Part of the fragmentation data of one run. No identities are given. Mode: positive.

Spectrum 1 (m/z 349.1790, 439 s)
m/z & intensity \\
349.1785 & 999 \\
287.1659 & 104 \\
309.0555 & 104 \\
173.1322 & 102 \\
260.1498 & 91 \\
267.1105 & 89 \\
316.2274 & 89 \\
191.0143 & 80 \\
330.2715 & 78 \\
271.1329 & 76 \\
329.0826 & 76 \\
107.0891 & 74 \\
263.1341 & 74 \\
303.2260 & 72 \\
145.1013 & 70 \\
179.0986 & 70 \\
259.1250 & 70 \\
190.1362 & 68 \\

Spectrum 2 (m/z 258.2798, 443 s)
m/z & intensity \\
258.2773 & 999 \\
221.1406 & 119 \\
256.2612 & 105 \\
224.1102 & 98 \\
129.0935 & 97 \\
155.1046 & 86 \\
109.0670 & 83 \\
120.0408 & 83 \\
214.1147 & 71 \\
188.9933 & 70 \\
241.1400 & 70 \\
174.1890 & 68 \\
207.0133 & 68 \\
223.1281 & 68 \\
183.1214 & 67 \\
205.9893 & 65 \\
256.1459 & 65 \\
135.1186 & 64 \\

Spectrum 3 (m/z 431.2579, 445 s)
m/z & intensity \\
431.2551 & 999 \\
226.9536 & 274 \\
429.3197 & 146 \\
429.2592 & 63 \\
310.2076 & 59 \\
278.8889 & 53 \\
370.9846 & 53 \\
311.2930 & 51 \\
314.1531 & 47 \\
412.2874 & 47 \\
414.2699 & 47 \\
274.1892 & 46 \\
225.1305 & 45 \\
428.2482 & 44 \\
297.1912 & 43 \\
341.1859 & 43 \\
391.2179 & 43 \\
364.9562 & 42 \\

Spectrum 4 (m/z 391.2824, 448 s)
m/z & intensity \\
391.2798 & 999 \\
389.2610 & 397 \\
329.1743 & 293 \\
389.2300 & 133 \\
225.1363 & 92 \\
123.1175 & 85 \\
139.0778 & 85 \\
162.0643 & 76 \\
277.1398 & 71 \\
389.2939 & 70 \\
352.0421 & 68 \\
262.8917 & 67 \\
297.0537 & 67 \\
137.0969 & 65 \\
288.9153 & 64 \\
139.1436 & 62 \\
246.1072 & 62 \\
353.2268 & 62 \\

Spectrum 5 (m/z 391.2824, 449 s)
m/z & intensity \\
391.2811 & 999 \\
389.2641 & 423 \\
329.1777 & 195 \\
149.0207 & 149 \\
388.2809 & 145 \\
350.0620 & 136 \\
219.1385 & 108 \\
135.0816 & 106 \\
347.2525 & 106 \\
376.2648 & 106 \\
345.1602 & 102 \\
334.0945 & 96 \\
388.7551 & 94 \\
389.2217 & 92 \\
345.2431 & 90 \\
134.9683 & 85 \\
167.0659 & 85 \\
203.1399 & 83 \\

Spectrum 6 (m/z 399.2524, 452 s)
m/z & intensity \\
399.2489 & 999 \\
334.9138 & 86 \\
299.1467 & 83 \\
109.1025 & 77 \\
247.0896 & 75 \\
379.2491 & 72 \\
332.2130 & 70 \\
342.6911 & 69 \\
135.1164 & 67 \\
386.1835 & 67 \\
157.0891 & 64 \\
221.1585 & 64 \\
301.1812 & 64 \\
369.1544 & 63 \\
286.2222 & 60 \\
301.3332 & 60 \\
183.0354 & 56 \\
286.3079 & 56 \\

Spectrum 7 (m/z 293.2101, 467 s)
m/z & intensity \\
293.2095 & 999 \\
143.0471 & 700 \\
226.9499 & 218 \\
291.2332 & 200 \\
144.0468 & 123 \\
291.1572 & 114 \\
173.1347 & 104 \\
160.1370 & 89 \\
147.1148 & 84 \\
158.1209 & 84 \\
232.0210 & 81 \\
149.0573 & 78 \\
221.1526 & 78 \\
202.0862 & 77 \\
159.0885 & 74 \\
191.1446 & 72 \\
158.9687 & 69 \\
149.1375 & 66 \\

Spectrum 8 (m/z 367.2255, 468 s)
m/z & intensity \\
367.2229 & 999 \\
173.1006 & 77 \\
338.3646 & 73 \\
287.3141 & 71 \\
342.2454 & 70 \\
233.1106 & 68 \\
91.0501 & 64 \\
135.1164 & 64 \\
310.2040 & 64 \\
314.2871 & 62 \\
249.0542 & 61 \\
365.1490 & 59 \\
174.1024 & 55 \\
312.9513 & 55 \\
329.0788 & 55 \\
364.2492 & 55 \\
365.2412 & 55 \\
276.0312 & 53 \\

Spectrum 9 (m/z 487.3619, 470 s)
m/z & intensity \\
487.3599 & 999 \\
419.2191 & 68 \\
359.0379 & 62 \\
433.2882 & 62 \\
429.3366 & 55 \\
456.2545 & 55 \\
485.7877 & 54 \\
418.8849 & 53 \\
157.0992 & 50 \\
222.0476 & 50 \\
279.1951 & 49 \\
334.9214 & 49 \\
152.0759 & 48 \\
426.1506 & 48 \\
193.1588 & 47 \\
72.0236 & 46 \\
149.1342 & 46 \\
268.1296 & 46 \\

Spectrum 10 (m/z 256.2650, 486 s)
m/z & intensity \\
256.2635 & 999 \\
147.1126 & 26 \\
59.9525 & 25 \\
131.0914 & 25 \\
139.1133 & 23 \\
123.1215 & 21 \\
77.1031 & 20 \\
175.1455 & 20 \\
121.0982 & 20 \\
163.9680 & 20 \\
254.1765 & 19 \\
102.0945 & 19 \\
115.9764 & 19 \\
135.1096 & 19 \\
151.1153 & 18 \\
200.1952 & 18 \\
137.0946 & 17 \\
177.1410 & 17 \\

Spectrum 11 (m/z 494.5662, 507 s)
m/z & intensity \\
494.5658 & 999 \\
288.9234 & 160 \\
413.2745 & 57 \\
240.1001 & 54 \\
183.0544 & 52 \\
356.9018 & 48 \\
286.1923 & 45 \\
376.3095 & 44 \\
271.3265 & 43 \\
391.2026 & 42 \\
289.9301 & 41 \\
447.2065 & 41 \\
305.9043 & 39 \\
367.2263 & 38 \\
239.1388 & 37 \\
301.1400 & 37 \\
357.2075 & 37 \\
158.9674 & 36 \\

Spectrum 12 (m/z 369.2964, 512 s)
m/z & intensity \\
369.2978 & 999 \\
367.2217 & 233 \\
219.0964 & 84 \\
330.1702 & 78 \\
324.9687 & 74 \\
117.0936 & 59 \\
321.2413 & 59 \\
345.2159 & 58 \\
109.1046 & 55 \\
290.1924 & 54 \\
135.0655 & 53 \\
302.1723 & 53 \\
327.2006 & 53 \\
189.1620 & 51 \\
317.2049 & 51 \\
207.1137 & 49 \\
258.0417 & 49 \\
307.1884 & 49 \\

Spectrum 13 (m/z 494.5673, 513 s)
m/z & intensity \\
494.5644 & 999 \\
288.9239 & 120 \\
226.9493 & 87 \\
195.8428 & 54 \\
461.3401 & 49 \\
483.0146 & 48 \\
365.1921 & 46 \\
451.2178 & 46 \\
373.6999 & 45 \\
133.0860 & 43 \\
158.9656 & 43 \\
360.8956 & 43 \\
330.6515 & 41 \\
350.8896 & 40 \\
166.0874 & 39 \\
478.2847 & 38 \\
472.2060 & 37 \\
381.3101 & 36 \\

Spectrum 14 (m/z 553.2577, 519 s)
m/z & intensity \\
553.2538 & 999 \\
472.3094 & 55 \\
529.6360 & 49 \\
523.5297 & 44 \\
169.9881 & 40 \\
327.1608 & 38 \\
519.0038 & 38 \\
325.2484 & 37 \\
411.2653 & 37 \\
507.5016 & 37 \\
235.1294 & 36 \\
263.1210 & 36 \\
473.1316 & 36 \\
538.5177 & 36 \\
117.9652 & 35 \\
536.9900 & 35 \\
156.9942 & 34 \\
157.1014 & 34 \\

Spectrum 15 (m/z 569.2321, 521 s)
m/z & intensity \\
569.2306 & 999 \\
430.9138 & 69 \\
158.9613 & 49 \\
297.1983 & 34 \\
121.1031 & 33 \\
546.3010 & 31 \\
367.2376 & 30 \\
392.8299 & 30 \\
533.3350 & 30 \\
299.8910 & 29 \\
313.2862 & 29 \\
431.9096 & 29 \\
519.3629 & 29 \\
159.9634 & 28 \\
226.9522 & 28 \\
288.9158 & 28 \\
432.9775 & 28 \\
522.9750 & 28 \\

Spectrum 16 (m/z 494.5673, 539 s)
m/z & intensity \\
494.5660 & 999 \\
365.1887 & 30 \\
301.9281 & 29 \\
188.1000 & 26 \\
350.9272 & 24 \\
435.2543 & 24 \\
119.0183 & 23 \\
149.9628 & 23 \\
226.9492 & 22 \\
491.0133 & 22 \\
430.1248 & 22 \\
329.1552 & 21 \\
271.3134 & 21 \\
328.1954 & 20 \\
417.2370 & 20 \\
232.1274 & 19 \\
487.3376 & 19 \\
177.1067 & 19 \\

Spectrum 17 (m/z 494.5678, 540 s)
m/z & intensity \\
494.5653 & 999 \\
226.9537 & 73 \\
183.1027 & 30 \\
362.9364 & 29 \\
288.9242 & 27 \\
424.8922 & 26 \\
353.2722 & 24 \\
373.2162 & 23 \\
140.1386 & 23 \\
433.1927 & 23 \\
491.3613 & 23 \\
213.1434 & 22 \\
298.7889 & 22 \\
423.7297 & 22 \\
492.0674 & 22 \\
211.1287 & 21 \\
358.9585 & 21 \\
413.2499 & 21 \\

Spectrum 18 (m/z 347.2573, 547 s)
m/z & intensity \\
347.2579 & 999 \\
247.2080 & 83 \\
345.2346 & 83 \\
149.1290 & 77 \\
301.2144 & 72 \\
200.1360 & 69 \\
239.2434 & 67 \\
204.1201 & 66 \\
322.1801 & 61 \\
235.1239 & 58 \\
286.3101 & 55 \\
312.8847 & 55 \\

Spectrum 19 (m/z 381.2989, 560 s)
m/z & intensity \\
381.2981 & 999 \\
109.1025 & 92 \\
158.9657 & 85 \\
379.2532 & 60 \\
305.6675 & 48 \\
127.1104 & 38 \\
303.2310 & 38 \\
203.8785 & 36 \\
211.1404 & 35 \\
226.9546 & 35 \\
243.9386 & 35 \\
271.9563 & 35 \\
361.3269 & 35 \\
327.2836 & 33 \\
353.3023 & 33 \\
370.3143 & 33 \\
331.2346 & 33 \\
195.0305 & 32 \\

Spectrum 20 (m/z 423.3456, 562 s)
m/z & intensity \\
423.3447 & 999 \\
220.9358 & 64 \\
280.1136 & 58 \\
323.2346 & 49 \\
364.7511 & 48 \\
377.2093 & 40 \\
420.3280 & 40 \\
221.0136 & 39 \\
405.2726 & 38 \\
329.8377 & 36 \\
135.0517 & 35 \\
155.0676 & 35 \\
162.0595 & 35 \\
406.4245 & 35 \\
420.2994 & 35 \\
308.8946 & 34 \\
358.1483 & 34 \\
311.8539 & 34 \\

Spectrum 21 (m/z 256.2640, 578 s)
m/z & intensity \\
256.2628 & 999 \\
165.1139 & 69 \\
100.9292 & 55 \\
211.0358 & 53 \\
112.1165 & 51 \\
195.1501 & 50 \\
248.1502 & 42 \\
133.0949 & 41 \\
183.0674 & 41 \\
109.1002 & 39 \\
153.1205 & 39 \\
185.1198 & 39 \\
207.1707 & 38 \\
137.1085 & 37 \\

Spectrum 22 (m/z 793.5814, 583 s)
m/z & intensity \\
793.5747 & 999 \\
538.3320 & 190 \\
537.3314 & 129 \\
97.0305 & 92 \\
459.3107 & 92 \\
497.3036 & 92 \\
394.2502 & 91 \\
791.4208 & 91 \\
491.3822 & 89 \\
587.0623 & 83 \\
195.0022 & 80 \\
682.4016 & 78 \\
790.4525 & 78 \\
321.1047 & 74 \\
194.1027 & 72 \\
209.0742 & 72 \\
483.3197 & 72 \\
197.0139 & 71 \\

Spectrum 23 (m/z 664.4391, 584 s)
m/z & intensity \\
664.4348 & 999 \\
653.4345 & 140 \\
661.4454 & 123 \\
662.4533 & 122 \\
284.2856 & 106 \\
245.1246 & 104 \\
187.1427 & 103 \\
265.1683 & 97 \\
200.9614 & 95 \\
376.2352 & 95 \\
528.8069 & 85 \\
616.3432 & 85 \\
321.8686 & 84 \\
628.4086 & 84 \\
467.3049 & 82 \\
541.1161 & 82 \\
426.8649 & 80 \\
661.9430 & 80 \\

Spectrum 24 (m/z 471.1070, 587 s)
m/z & intensity \\
471.1052 & 999 \\
172.1151 & 103 \\
116.0530 & 84 \\
286.0343 & 55 \\
128.1425 & 34 \\
469.5417 & 34 \\
173.1175 & 30 \\
268.0219 & 27 \\
188.1380 & 26 \\
468.3644 & 25 \\
47.0623 & 22 \\
332.8118 & 22 \\
127.0956 & 20 \\
357.8731 & 20 \\
208.0685 & 19 \\
303.1704 & 19 \\
316.8256 & 19 \\
128.1591 & 19 \\

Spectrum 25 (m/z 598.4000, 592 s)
m/z & intensity \\
598.3976 & 999 \\
226.9515 & 96 \\
595.9102 & 69 \\
596.4285 & 53 \\
430.9164 & 41 \\
587.9100 & 39 \\
437.0663 & 35 \\
158.9679 & 35 \\
546.9943 & 33 \\
552.7722 & 32 \\
359.2566 & 31 \\
162.9450 & 31 \\
473.8251 & 30 \\
545.1108 & 30 \\
362.9630 & 29 \\
562.3499 & 29 \\
587.4738 & 29 \\
596.5877 & 29 \\

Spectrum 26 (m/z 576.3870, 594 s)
m/z & intensity \\
576.3828 & 999 \\
574.4030 & 130 \\
573.3811 & 116 \\
198.0804 & 78 \\
373.2772 & 78 \\
573.9092 & 78 \\
289.9080 & 71 \\
308.8918 & 71 \\
366.2354 & 68 \\
238.9081 & 64 \\
428.8463 & 62 \\
565.9052 & 62 \\
574.3278 & 55 \\

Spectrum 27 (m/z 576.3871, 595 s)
m/z & intensity \\
576.3815 & 999 \\
540.3491 & 136 \\
565.8908 & 132 \\
574.4051 & 118 \\
573.3914 & 114 \\
177.1146 & 109 \\
226.9591 & 96 \\
158.9657 & 82 \\
540.8720 & 82 \\
551.6312 & 82 \\
379.2572 & 80 \\
264.2752 & 78 \\
438.1407 & 71 \\
177.1570 & 69 \\
306.8867 & 69 \\
227.1600 & 67 \\
439.2537 & 67 \\
442.8777 & 67 \\

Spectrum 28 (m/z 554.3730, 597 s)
m/z & intensity \\
554.3712 & 999 \\
232.1332 & 58 \\
551.8823 & 58 \\
226.9485 & 49 \\
551.6245 & 38 \\
336.2554 & 37 \\
429.2784 & 37 \\
486.2742 & 37 \\
200.9532 & 36 \\
551.3539 & 31 \\
420.8855 & 30 \\
281.1770 & 29 \\
353.9157 & 28 \\
530.9836 & 28 \\
347.8871 & 28 \\
475.9672 & 28 \\
483.7626 & 27 \\
169.1977 & 26 \\

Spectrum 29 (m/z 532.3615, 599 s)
m/z & intensity \\
532.3589 & 999 \\
226.9539 & 155 \\
529.3969 & 124 \\
466.2137 & 118 \\
144.0819 & 108 \\
530.5234 & 108 \\
475.3384 & 87 \\
268.3024 & 85 \\
530.3747 & 85 \\
432.3276 & 83 \\
448.2382 & 81 \\
465.2688 & 81 \\
336.2595 & 79 \\
177.1013 & 77 \\
223.1328 & 74 \\
330.2537 & 74 \\
529.3610 & 64 \\
329.2386 & 60 \\

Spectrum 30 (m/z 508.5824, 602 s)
m/z & intensity \\
508.5819 & 999 \\
499.8900 & 133 \\
210.1174 & 125 \\
188.1105 & 121 \\
270.3134 & 117 \\
263.9124 & 110 \\
184.1246 & 102 \\
238.9137 & 98 \\
375.2901 & 92 \\
177.1619 & 90 \\
415.2747 & 87 \\
144.0935 & 83 \\
256.3083 & 81 \\
373.2186 & 81 \\
492.5513 & 81 \\
256.1777 & 79 \\
234.0534 & 77 \\
306.8880 & 75 \\

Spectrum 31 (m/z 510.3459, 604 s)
m/z & intensity \\
508.5797 & 999 \\
510.3451 & 888 \\
372.3274 & 93 \\
152.1052 & 89 \\
500.3532 & 85 \\
254.2892 & 84 \\
487.3896 & 84 \\
504.4217 & 82 \\
177.1143 & 73 \\
257.2557 & 70 \\
373.7112 & 68 \\
471.1103 & 68 \\
507.8694 & 68 \\
507.3852 & 67 \\
238.9077 & 63 \\
258.2847 & 63 \\
329.2396 & 62 \\
270.3042 & 60 \\

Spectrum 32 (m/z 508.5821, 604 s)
m/z & intensity \\
508.5804 & 999 \\
359.8034 & 69 \\
166.0873 & 68 \\
493.5516 & 63 \\
258.3007 & 60 \\
136.1130 & 59 \\
226.1080 & 59 \\
226.9533 & 58 \\
286.1750 & 55 \\
232.0786 & 54 \\
283.3270 & 54 \\
478.5064 & 54 \\
271.3065 & 52 \\
506.5575 & 52 \\
256.3032 & 50 \\
471.0948 & 50 \\
254.1368 & 49 \\
347.1747 & 48 \\

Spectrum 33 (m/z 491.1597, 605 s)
m/z & intensity \\
489.1621 & 999 \\
491.1600 & 952 \\
488.3310 & 213 \\
488.8338 & 204 \\
329.2136 & 151 \\
330.2138 & 88 \\
489.3363 & 60 \\
270.1948 & 53 \\
287.1999 & 50 \\
184.9384 & 49 \\
485.8537 & 48 \\
488.7050 & 47 \\
242.2862 & 46 \\
240.2697 & 45 \\
240.9119 & 45 \\
271.3100 & 44 \\
421.7946 & 44 \\
425.1366 & 44 \\

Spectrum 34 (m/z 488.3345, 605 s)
m/z & intensity \\
488.3324 & 999 \\
137.1019 & 128 \\
486.5097 & 113 \\
153.0520 & 108 \\
233.1323 & 106 \\
351.1845 & 97 \\
177.1120 & 95 \\
486.3370 & 95 \\
287.2067 & 93 \\
135.0796 & 91 \\
166.0876 & 91 \\
329.2346 & 91 \\
147.1151 & 90 \\
469.0373 & 90 \\
137.1415 & 86 \\
224.0422 & 86 \\
349.0952 & 84 \\
182.9487 & 77 \\

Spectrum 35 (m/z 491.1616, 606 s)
m/z & intensity \\
491.1604 & 999 \\
489.1624 & 741 \\
488.3329 & 142 \\
488.8323 & 94 \\
329.2087 & 72 \\
489.3295 & 41 \\
269.1907 & 23 \\
184.9383 & 22 \\
330.2137 & 18 \\
453.7916 & 10 \\
182.9398 & 8 \\
287.1985 & 8 \\

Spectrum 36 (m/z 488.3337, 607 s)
m/z & intensity \\
488.3333 & 999 \\
329.2078 & 564 \\
351.1957 & 211 \\
151.1448 & 195 \\
330.1996 & 182 \\
218.1295 & 169 \\
472.9031 & 169 \\
106.0947 & 162 \\
111.1180 & 162 \\
60.9661 & 159 \\
229.1954 & 156 \\
265.2209 & 156 \\
363.9574 & 156 \\
278.1785 & 143 \\
477.8326 & 143 \\
153.1554 & 140 \\
261.1912 & 140 \\
353.0481 & 140 \\

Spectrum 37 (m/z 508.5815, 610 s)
m/z & intensity \\
508.5818 & 999 \\
306.8997 & 117 \\
123.0470 & 87 \\
226.9510 & 80 \\
370.0118 & 80 \\
442.8676 & 74 \\
158.9581 & 66 \\
422.2400 & 62 \\
492.5518 & 62 \\
506.5595 & 62 \\
308.0732 & 57 \\
318.7987 & 57 \\
505.5138 & 51 \\

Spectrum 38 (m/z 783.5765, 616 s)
m/z & intensity \\
393.2955 & 999 \\
413.2658 & 527 \\
394.3029 & 196 \\
414.2733 & 128 \\
301.1416 & 101 \\
395.3087 & 97 \\
158.9658 & 93 \\
302.1466 & 84 \\
226.9527 & 81 \\
184.0734 & 71 \\
251.7918 & 69 \\
780.5317 & 66 \\
221.9767 & 61 \\
200.9339 & 54 \\
396.3022 & 54 \\
779.4843 & 53 \\
388.9623 & 52 \\
781.1496 & 49 \\

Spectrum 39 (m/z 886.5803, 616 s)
m/z & intensity \\
495.2994 & 999 \\
494.5645 & 487 \\
496.3039 & 434 \\
413.2667 & 360 \\
495.5698 & 162 \\
414.2679 & 97 \\
886.5762 & 67 \\
497.3086 & 57 \\
496.5682 & 49 \\
226.9533 & 44 \\
362.9282 & 37 \\
301.1396 & 26 \\
533.2562 & 24 \\
456.8396 & 21 \\
415.2777 & 20 \\
393.2935 & 18 \\
506.1945 & 18 \\
135.0103 & 17 \\

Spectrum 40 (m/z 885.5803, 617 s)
m/z & intensity \\
495.2999 & 999 \\
494.5648 & 655 \\
413.2646 & 454 \\
496.3015 & 283 \\
495.5682 & 158 \\
414.2704 & 112 \\
885.5757 & 88 \\
496.5754 & 79 \\
226.9514 & 53 \\
497.3082 & 51 \\
607.2868 & 46 \\
301.1404 & 31 \\
413.1373 & 30 \\
416.2846 & 29 \\
430.9098 & 29 \\
491.1599 & 25 \\
495.1946 & 25 \\
498.3086 & 25 \\

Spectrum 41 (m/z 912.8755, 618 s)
m/z & intensity \\
522.5951 & 999 \\
523.6021 & 654 \\
226.9528 & 206 \\
524.6028 & 202 \\
413.2565 & 163 \\
909.6470 & 123 \\
413.2910 & 119 \\
779.6151 & 91 \\
508.3417 & 87 \\
252.8762 & 85 \\
325.1416 & 84 \\
476.7328 & 84 \\
338.2226 & 78 \\
488.9342 & 76 \\
224.8802 & 74 \\
522.6774 & 74 \\
839.7262 & 74 \\
300.7916 & 72 \\

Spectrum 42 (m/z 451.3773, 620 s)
m/z & intensity \\
451.3741 & 999 \\
413.2672 & 625 \\
347.2490 & 83 \\
254.8703 & 73 \\
200.1978 & 71 \\
201.1677 & 71 \\
214.2489 & 65 \\
307.2560 & 65 \\
414.2714 & 65 \\
256.2576 & 61 \\
377.1898 & 61 \\
254.7623 & 60 \\

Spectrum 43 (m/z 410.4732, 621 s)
m/z & intensity \\
410.4702 & 999 \\
216.0004 & 278 \\
301.1379 & 278 \\
109.1008 & 252 \\
328.2418 & 247 \\
110.0984 & 237 \\
280.8033 & 227 \\
285.2801 & 227 \\
356.2109 & 217 \\
393.3640 & 192 \\
155.1766 & 182 \\
282.2527 & 177 \\
331.2596 & 161 \\

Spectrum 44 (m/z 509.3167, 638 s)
m/z & intensity \\
509.3143 & 999 \\
371.1565 & 68 \\
226.9490 & 61 \\
346.7819 & 53 \\
306.8951 & 52 \\
506.5724 & 50 \\
308.8942 & 39 \\
507.5771 & 34 \\
284.1049 & 32 \\
185.8844 & 31 \\
266.2068 & 31 \\
270.3127 & 29 \\
474.3015 & 29 \\
270.9723 & 28 \\
507.4103 & 28 \\
479.8484 & 27 \\
507.3602 & 27 \\
464.5303 & 26 \\

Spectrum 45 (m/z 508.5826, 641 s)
m/z & intensity \\
508.5796 & 999 \\
158.9618 & 41 \\
226.9494 & 39 \\
306.8947 & 38 \\
270.3150 & 30 \\
441.2917 & 28 \\
442.8629 & 28 \\
308.8868 & 28 \\
440.1425 & 26 \\
288.9186 & 23 \\
447.9171 & 22 \\
133.9850 & 21 \\
443.8909 & 20 \\
453.7743 & 20 \\
506.4557 & 20 \\
437.1862 & 19 \\
200.9558 & 18 \\
251.1629 & 18 \\

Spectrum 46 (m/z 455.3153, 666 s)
m/z & intensity \\
455.3133 & 999 \\
453.5209 & 202 \\
452.5194 & 112 \\
226.9466 & 88 \\
379.7572 & 81 \\
252.8747 & 80 \\
453.3343 & 73 \\
320.8638 & 70 \\
414.2865 & 62 \\
188.0317 & 61 \\
372.8464 & 54 \\
331.1838 & 51 \\
385.1754 & 51 \\
259.2839 & 48 \\
302.2150 & 48 \\
327.2764 & 48 \\
452.3273 & 48 \\
315.1452 & 45 \\

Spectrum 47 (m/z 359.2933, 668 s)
m/z & intensity \\
359.2912 & 999 \\
158.9642 & 192 \\
263.1281 & 126 \\
244.0764 & 108 \\
90.9820 & 102 \\
173.1299 & 95 \\
226.9627 & 93 \\
357.1356 & 86 \\
269.2914 & 84 \\
357.2021 & 82 \\
357.2661 & 77 \\

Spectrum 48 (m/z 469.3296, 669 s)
m/z & intensity \\
469.3304 & 999 \\
467.5374 & 766 \\
466.5332 & 624 \\
203.0315 & 199 \\
204.0350 & 141 \\
172.1183 & 127 \\
252.8825 & 80 \\
299.3022 & 72 \\
337.1947 & 69 \\
352.8052 & 69 \\
376.3869 & 67 \\
467.3131 & 66 \\
204.1885 & 64 \\
174.1264 & 63 \\
362.4290 & 63 \\
167.1384 & 61 \\
426.4181 & 61 \\
467.2461 & 61 \\

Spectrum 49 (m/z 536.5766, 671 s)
m/z & intensity \\
536.5765 & 999 \\
533.3301 & 125 \\
492.5287 & 91 \\
367.2946 & 88 \\
284.2949 & 84 \\
493.5579 & 84 \\
534.2681 & 81 \\
320.8629 & 79 \\
534.3464 & 76 \\
534.5637 & 76 \\
452.4785 & 75 \\
442.3288 & 71 \\
284.3331 & 68 \\
520.5852 & 68 \\
533.8404 & 68 \\
301.1640 & 65 \\
268.3027 & 63 \\
268.9677 & 63 \\

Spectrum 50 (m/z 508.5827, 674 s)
m/z & intensity \\
508.5801 & 999 \\
226.9536 & 46 \\
306.8973 & 42 \\
469.3244 & 40 \\
371.1640 & 29 \\
506.5521 & 26 \\
442.3062 & 24 \\
270.3130 & 20 \\
506.3922 & 20 \\
470.3252 & 19 \\
439.0537 & 18 \\
158.9633 & 16 \\
505.3439 & 15 \\
334.8342 & 15 \\
255.2858 & 15 \\
282.2766 & 15 \\
412.3729 & 15 \\
435.5036 & 15 \\

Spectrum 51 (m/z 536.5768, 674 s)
m/z & intensity \\
536.5780 & 999 \\
534.3743 & 438 \\
284.3009 & 127 \\
414.2747 & 88 \\
533.3320 & 88 \\
419.2520 & 85 \\
489.8116 & 73 \\
257.2722 & 68 \\
400.2733 & 67 \\
381.7965 & 65 \\
518.3341 & 65 \\
285.3110 & 63 \\
499.2952 & 62 \\
508.2876 & 62 \\
471.8008 & 59 \\
504.3466 & 57 \\
345.9490 & 56 \\
447.7667 & 56 \\

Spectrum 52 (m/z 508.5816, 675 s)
m/z & intensity \\
508.5805 & 999 \\
469.3238 & 43 \\
226.9511 & 37 \\
441.2955 & 28 \\
270.3091 & 26 \\
187.0425 & 24 \\
307.1624 & 24 \\
506.5637 & 24 \\
506.2684 & 24 \\
452.9959 & 23 \\
473.1760 & 21 \\
90.9782 & 20 \\
346.3527 & 19 \\
439.1915 & 19 \\
475.9943 & 19 \\
161.0226 & 16 \\
324.8437 & 16 \\
506.3154 & 16 \\

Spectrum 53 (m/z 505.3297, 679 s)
m/z & intensity \\
184.8860 & 999 \\
270.3126 & 798 \\
256.2947 & 762 \\
320.8599 & 535 \\
505.3370 & 430 \\
321.8613 & 412 \\
371.1804 & 403 \\
207.0995 & 394 \\
502.3428 & 394 \\
469.5156 & 386 \\
172.7972 & 377 \\
252.8770 & 359 \\
263.0702 & 350 \\
269.2943 & 342 \\
327.1612 & 333 \\
226.9484 & 315 \\
389.8572 & 315 \\
392.0098 & 315 \\

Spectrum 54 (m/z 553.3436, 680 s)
m/z & intensity \\
497.2794 & 999 \\
498.2839 & 576 \\
441.2215 & 174 \\
499.2863 & 70 \\
442.2206 & 57 \\
550.6270 & 45 \\
235.0571 & 38 \\
517.3064 & 37 \\
148.9410 & 36 \\
192.2170 & 35 \\
488.7803 & 33 \\
282.2935 & 32 \\
550.5874 & 32 \\
213.0508 & 31 \\
386.8026 & 31 \\
497.3895 & 31 \\
231.2704 & 30 \\
488.1425 & 30 \\

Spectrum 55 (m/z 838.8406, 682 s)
m/z & intensity \\
226.9512 & 999 \\
566.8842 & 437 \\
702.8701 & 300 \\
362.9265 & 290 \\
498.8907 & 185 \\
158.9641 & 165 \\
430.9107 & 129 \\
294.9397 & 125 \\
836.6559 & 115 \\
558.5245 & 111 \\
228.9575 & 105 \\
343.1229 & 105 \\
473.8385 & 105 \\
469.3263 & 101 \\
634.8842 & 97 \\
300.2773 & 95 \\
582.7467 & 95 \\
535.9401 & 93 \\

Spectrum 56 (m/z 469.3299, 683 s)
m/z & intensity \\
469.3284 & 999 \\
466.5309 & 91 \\
467.5360 & 70 \\
467.2901 & 31 \\
467.7812 & 30 \\
203.0269 & 22 \\
467.8094 & 21 \\
467.3846 & 20 \\
431.8685 & 19 \\
158.9657 & 17 \\
466.3686 & 17 \\
265.9691 & 17 \\
284.8174 & 17 \\
395.2440 & 17 \\
426.4467 & 16 \\
319.1543 & 16 \\
329.2129 & 16 \\
439.2955 & 16 \\

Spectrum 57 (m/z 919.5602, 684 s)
m/z & intensity \\
919.5643 & 999 \\
226.9505 & 477 \\
901.5562 & 269 \\
470.3352 & 221 \\
469.3313 & 186 \\
519.2781 & 184 \\
578.2957 & 161 \\
793.4613 & 152 \\
549.2430 & 150 \\
430.9167 & 145 \\
477.2586 & 145 \\
494.5707 & 145 \\
506.2666 & 145 \\
521.2042 & 134 \\
491.2386 & 129 \\
651.2747 & 129 \\
832.2804 & 122 \\
242.9275 & 115 \\

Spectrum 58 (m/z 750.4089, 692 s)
m/z & intensity \\
709.3769 & 999 \\
711.3792 & 524 \\
710.3815 & 439 \\
712.3831 & 251 \\
713.3881 & 113 \\
362.9276 & 73 \\
693.3439 & 66 \\
750.4093 & 62 \\
746.8557 & 60 \\
709.2340 & 52 \\
447.9099 & 49 \\
694.3538 & 45 \\
711.5734 & 38 \\
239.1353 & 33 \\
135.0076 & 32 \\
343.0594 & 31 \\
253.1256 & 30 \\
714.1347 & 30 \\

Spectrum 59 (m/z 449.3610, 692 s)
m/z & intensity \\
449.3596 & 999 \\
226.9553 & 140 \\
149.0231 & 59 \\
447.4413 & 59 \\
416.2935 & 58 \\
228.2651 & 57 \\
317.1727 & 57 \\
128.9556 & 55 \\
216.9197 & 54 \\
387.1381 & 54 \\
191.0372 & 53 \\
247.1700 & 53 \\
290.2836 & 51 \\
151.1199 & 50 \\
203.9264 & 49 \\
256.2638 & 49 \\
243.9390 & 48 \\
169.1147 & 46 \\

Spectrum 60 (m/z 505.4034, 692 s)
m/z & intensity \\
505.3970 & 999 \\
502.4901 & 208 \\
256.2610 & 181 \\
184.8924 & 143 \\
372.9688 & 128 \\
388.8524 & 123 \\
226.9467 & 116 \\
389.9863 & 109 \\
239.0737 & 102 \\
228.2257 & 99 \\
243.9482 & 99 \\
483.4122 & 97 \\
359.8787 & 94 \\
427.3916 & 92 \\
284.2959 & 90 \\
298.3209 & 90 \\
438.4606 & 90 \\
92.0460 & 87 \\

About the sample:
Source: Cyanobacteria
Acquired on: maXis
Preparation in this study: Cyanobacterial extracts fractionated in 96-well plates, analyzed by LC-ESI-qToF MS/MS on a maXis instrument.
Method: LC-ESI-qToF MS/MS, maXis
Dataset: Cyanobacteria
